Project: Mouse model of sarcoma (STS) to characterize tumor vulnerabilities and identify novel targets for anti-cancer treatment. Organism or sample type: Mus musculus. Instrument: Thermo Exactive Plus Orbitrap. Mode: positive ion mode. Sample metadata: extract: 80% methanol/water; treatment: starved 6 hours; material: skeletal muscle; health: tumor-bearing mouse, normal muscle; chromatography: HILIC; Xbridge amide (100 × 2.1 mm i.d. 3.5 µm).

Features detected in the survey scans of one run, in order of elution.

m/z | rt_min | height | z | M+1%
96.922 | 2.43 | 4.3e5 | - | -
86.096 | 2.43 | 3.7e5 | - | -
183.186 | 2.43 | 5.7e4 | - | -
725.397 | 2.43 | 4.3e4 | - | -
449.324 | 2.43 | 3.1e4 | - | -
634.541 | 2.43 | 2.5e4 | - | -
213.110 | 2.43 | 2.4e4 | - | -
267.100 | 2.43 | 2.3e4 | - | -
199.094 | 2.43 | 2.0e4 | - | -
402.345 | 2.43 | 1.8e4 | - | -
397.379 | 2.45 | 2.5e5 | 1 | 29
356.353 | 2.45 | 2.4e5 | 1 | 23
74.071 | 2.45 | 2.4e5 | - | -
155.154 | 2.45 | 2.3e5 | 1 | 10
429.241 | 2.45 | 1.7e5 | 1 | 32
215.126 | 2.45 | 7.3e4 | - | -
209.105 | 2.45 | 7.0e4 | - | -
666.369 | 2.45 | 7.0e4 | 1 | 42
708.649 | 2.45 | 5.6e4 | 1 | 59
257.136 | 2.45 | 5.1e4 | - | -
170.855 | 2.45 | 4.6e4 | - | -
437.302 | 2.45 | 4.6e4 | - | -
201.089 | 2.45 | 3.7e4 | - | -
441.370 | 2.45 | 3.5e4 | - | -
601.366 | 2.45 | 3.4e4 | - | -
152.022 | 2.45 | 3.1e4 | - | -
279.094 | 2.45 | 3.0e4 | - | -
123.964 | 2.45 | 2.8e4 | - | -
169.134 | 2.45 | 2.7e4 | - | -
425.137 | 2.45 | 2.6e4 | - | -
193.131 | 2.47 | 3.8e5 | - | -
375.214 | 2.47 | 3.4e5 | 1 | 20
114.893 | 2.47 | 3.0e5 | - | -
398.242 | 2.47 | 2.7e5 | - | -
414.215 | 2.47 | 2.4e5 | - | -
185.115 | 2.47 | 2.1e5 | - | -
221.163 | 2.47 | 2.0e5 | - | -
103.956 | 2.47 | 1.7e5 | - | -
413.266 | 2.47 | 1.3e5 | 1 | 24
121.966 | 2.47 | 8.7e4 | - | -
285.204 | 2.47 | 8.4e4 | 1 | 20
105.954 | 2.47 | 8.1e4 | - | -
157.084 | 2.47 | 8.1e4 | - | -
139.915 | 2.47 | 7.8e4 | - | -
473.251 | 2.47 | 7.1e4 | - | -
360.243 | 2.47 | 6.8e4 | - | -
351.100 | 2.47 | 6.4e4 | - | -
301.178 | 2.47 | 5.8e4 | - | -
458.384 | 2.47 | 5.7e4 | - | -
329.230 | 2.47 | 5.5e4 | - | -
237.137 | 2.47 | 5.0e4 | - | -
221.020 | 2.47 | 4.8e4 | - | -
345.204 | 2.47 | 4.7e4 | - | -
251.126 | 2.47 | 4.6e4 | - | -
173.079 | 2.47 | 4.4e4 | - | -
122.097 | 2.47 | 3.8e4 | - | -
412.273 | 2.47 | 3.7e4 | - | -
335.125 | 2.47 | 3.6e4 | - | -
214.159 | 2.47 | 3.3e4 | - | -
301.142 | 2.47 | 3.1e4 | - | -
443.219 | 2.47 | 2.9e4 | - | -
213.147 | 2.47 | 2.9e4 | - | -
250.215 | 2.47 | 2.7e4 | - | -
243.121 | 2.47 | 2.6e4 | - | -
357.226 | 2.47 | 2.5e4 | - | -
343.210 | 2.47 | 2.5e4 | - | -
246.784 | 2.47 | 2.4e4 | - | -
385.347 | 2.47 | 2.3e4 | - | -
317.116 | 2.47 | 2.2e4 | - | -
256.170 | 2.47 | 2.0e4 | - | -
621.311 | 2.49 | 2.6e5 | 1 | 36
540.426 | 2.49 | 7.9e4 | 1 | 36
544.351 | 2.49 | 7.1e4 | - | -
371.552 | 2.49 | 4.5e4 | - | -
351.913 | 2.49 | 3.3e4 | - | -
113.132 | 2.49 | 2.9e4 | - | -
156.081 | 2.49 | 2.2e4 | - | -
638.337 | 2.51 | 2.9e5 | 1 | 45
372.344 | 2.51 | 1.8e5 | - | -
388.368 | 2.51 | 9.9e4 | - | -
497.060 | 2.51 | 9.1e4 | - | -
371.361 | 2.51 | 7.1e4 | - | -
418.379 | 2.51 | 6.3e4 | - | -
391.352 | 2.51 | 5.1e4 | - | -
473.318 | 2.51 | 4.2e4 | - | -
92.953 | 2.51 | 3.1e4 | - | -
371.077 | 2.51 | 2.9e4 | - | -
359.241 | 2.53 | 4.3e5 | - | -
71.084 | 2.53 | 2.8e5 | 1 | 10
146.981 | 2.53 | 2.7e5 | - | -
80.948 | 2.53 | 2.5e5 | - | -
430.285 | 2.53 | 2.0e5 | 1 | 31
98.919 | 2.53 | 1.7e5 | - | -
467.231 | 2.53 | 1.2e5 | 1 | 25
354.286 | 2.53 | 1.1e5 | 1 | 26
457.277 | 2.53 | 8.0e4 | 1 | 40
399.246 | 2.53 | 7.6e4 | - | -
442.059 | 2.53 | 6.8e4 | - | -
388.321 | 2.53 | 6.5e4 | - | -
371.232 | 2.53 | 6.2e4 | - | -
116.891 | 2.53 | 5.5e4 | - | -
415.220 | 2.53 | 5.4e4 | - | -
371.083 | 2.53 | 4.6e4 | - | -
271.188 | 2.53 | 4.0e4 | - | -
194.135 | 2.53 | 3.7e4 | - | -
304.743 | 2.53 | 3.4e4 | - | -
495.064 | 2.53 | 3.0e4 | - | -
145.986 | 2.53 | 2.7e4 | - | -
377.213 | 2.53 | 2.6e4 | - | -
197.165 | 2.53 | 2.5e4 | - | -
763.606 | 2.55 | 4.2e5 | 1 | 51
758.650 | 2.55 | 1.1e5 | 1 | 46
93.079 | 2.55 | 7.0e4 | - | -
663.454 | 2.55 | 5.2e4 | - | -
304.228 | 2.55 | 5.1e4 | - | -
707.075 | 2.55 | 3.7e4 | - | -
503.051 | 2.55 | 3.6e4 | - | -
563.440 | 2.55 | 3.0e4 | - | -
452.321 | 2.55 | 2.8e4 | - | -
711.070 | 2.57 | 3.2e5 | - | -
391.285 | 2.57 | 2.2e5 | 1 | 28
92.828 | 2.57 | 2.2e5 | - | -
446.054 | 2.57 | 2.0e5 | - | -
444.057 | 2.57 | 2.0e5 | - | -
709.073 | 2.57 | 1.6e5 | - | -
130.065 | 2.57 | 1.5e5 | 1 | 8
448.051 | 2.57 | 1.2e5 | - | -
499.058 | 2.57 | 1.0e5 | - | -
393.051 | 2.57 | 9.1e4 | - | -
451.256 | 2.57 | 7.1e4 | - | -
719.058 | 2.57 | 6.7e4 | - | -
338.359 | 2.57 | 6.4e4 | - | -
450.047 | 2.57 | 5.7e4 | - | -
470.317 | 2.57 | 5.0e4 | - | -
554.057 | 2.57 | 4.9e4 | - | -
97.084 | 2.57 | 4.8e4 | - | -
88.563 | 2.57 | 3.1e4 | - | -
614.405 | 2.57 | 3.1e4 | - | -
550.063 | 2.57 | 2.6e4 | - | -
376.298 | 2.59 | 2.3e5 | 1 | 25
447.347 | 2.59 | 1.1e5 | 1 | 34
501.055 | 2.59 | 8.8e4 | - | -
454.369 | 2.59 | 8.4e4 | 1 | 49
444.404 | 2.59 | 4.4e4 | - | -
730.632 | 2.59 | 3.6e4 | - | -
115.070 | 2.59 | 3.1e4 | - | -
779.580 | 2.59 | 3.0e4 | - | -
360.325 | 2.61 | 2.6e5 | 1 | 25
449.266 | 2.61 | 1.4e5 | 1 | 30
84.584 | 2.61 | 5.7e4 | - | -
533.370 | 2.61 | 2.5e4 | - | -
203.082 | 2.61 | 2.4e4 | - | -
701.692 | 2.61 | 2.3e4 | - | -
321.316 | 2.63 | 2.2e5 | 1 | 23
667.951 | 2.63 | 1.1e5 | 2 | 89
794.590 | 2.63 | 8.8e4 | - | -
568.458 | 2.63 | 8.8e4 | - | -
320.296 | 2.63 | 7.7e4 | - | -
649.661 | 2.63 | 4.2e4 | - | -
498.463 | 2.63 | 4.0e4 | - | -
352.358 | 2.63 | 3.7e4 | - | -
303.305 | 2.63 | 2.5e4 | - | -
766.559 | 2.65 | 3.4e5 | 1 | 49
191.082 | 2.65 | 2.2e5 | - | -
128.071 | 2.65 | 1.5e5 | - | -
603.535 | 2.65 | 1.3e5 | 1 | 45
792.575 | 2.65 | 1.0e5 | 1 | 45
749.533 | 2.65 | 8.9e4 | - | -
174.079 | 2.65 | 6.5e4 | - | -
148.039 | 2.65 | 4.7e4 | - | -
97.040 | 2.67 | 4.0e5 | - | -
314.218 | 2.67 | 3.9e5 | - | -
108.056 | 2.67 | 3.7e5 | - | -
194.118 | 2.67 | 3.3e5 | - | -
788.616 | 2.67 | 3.3e5 | 1 | 52
137.071 | 2.67 | 3.1e5 | - | -
103.087 | 2.67 | 2.9e5 | - | -
203.122 | 2.67 | 2.6e5 | - | -
358.244 | 2.67 | 2.5e5 | - | -
145.097 | 2.67 | 2.3e5 | - | -
215.139 | 2.67 | 2.3e5 | - | -
758.569 | 2.67 | 2.3e5 | 1 | 35
328.233 | 2.67 | 2.1e5 | - | -
270.191 | 2.67 | 2.0e5 | - | -
175.087 | 2.67 | 1.9e5 | - | -
165.114 | 2.67 | 1.9e5 | - | -
372.260 | 2.67 | 1.5e5 | - | -
128.107 | 2.67 | 1.5e5 | - | -
102.055 | 2.67 | 1.4e5 | - | -
230.140 | 2.67 | 1.3e5 | - | -
134.064 | 2.67 | 1.3e5 | - | -
83.060 | 2.67 | 1.3e5 | - | -
166.098 | 2.67 | 1.2e5 | - | -
786.600 | 2.67 | 1.1e5 | 1 | 37
678.470 | 2.67 | 1.0e5 | - | -
300.290 | 2.67 | 9.0e4 | - | -
125.071 | 2.67 | 8.7e4 | - | -
221.092 | 2.67 | 7.3e4 | - | -
524.335 | 2.67 | 7.3e4 | - | -
107.049 | 2.67 | 7.0e4 | - | -
